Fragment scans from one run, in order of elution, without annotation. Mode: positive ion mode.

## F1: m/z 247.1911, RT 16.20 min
#m/z  intensità
124.0992  100
148.1016  30
165.1304  12
125.1021  12
107.0708  10
149.1007  5

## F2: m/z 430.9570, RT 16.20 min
#m/z  intensità
158.9804  100
226.9754  33
184.9068  14
90.9844  10
227.0436  10
166.1185  6
175.1646  6
292.0885  6
227.9757  6
179.0135  6
194.1398  6
124.1038  6
233.1465  6
182.9741  5

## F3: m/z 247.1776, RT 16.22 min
#m/z  intensità
124.0932  100
148.0932  29
165.1204  17
125.0948  11
107.0657  9
189.1232  6

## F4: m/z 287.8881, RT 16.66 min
#m/z  intensità
190.8727  100
172.8622  72
208.8820  63
200.8687  54
226.8912  42
128.8730  29
179.8834  26
201.8678  25
174.8978  21
206.8873  20
188.8728  19
171.8681  19
189.8743  18
143.8602  18

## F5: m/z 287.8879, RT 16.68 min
#m/z  intensità
190.8729  100
172.8600  85
226.8930  68
208.8823  64
174.8975  47
157.8963  36
156.8894  34
200.8667  33
180.8896  30
128.8719  29
113.9628  27
191.8710  26
218.8742  23
160.8979  21

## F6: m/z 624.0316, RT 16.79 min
#m/z  intensità
622.0291  100
540.0049  16
477.9885  6
558.0158  5
455.9857  5
413.9761  3
393.9686  3

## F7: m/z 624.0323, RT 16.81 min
#m/z  intensità
622.0292  100
540.0049  14
558.0139  7
477.9888  6
393.9689  6
475.9913  4
455.9854  3
331.9527  3

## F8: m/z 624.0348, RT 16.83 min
#m/z  intensità
622.0287  100
540.0050  15
477.9879  6
558.0153  6
393.9686  5
475.9932  4
455.9843  4
624.0307  3

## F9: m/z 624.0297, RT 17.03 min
#m/z  intensità
622.0254  100
540.0012  14
558.0112  5
477.9855  5
475.9920  4
393.9680  3

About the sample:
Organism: Homo sapiens
Instrument: maXis
Run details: blank injection
Run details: clinical group: inflammatory bowel disease; material: stool; method: C18 LC-MS/MS, positive mode, maXis
Dataset: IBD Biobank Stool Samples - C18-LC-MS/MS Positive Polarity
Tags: Human, IBD, Stool
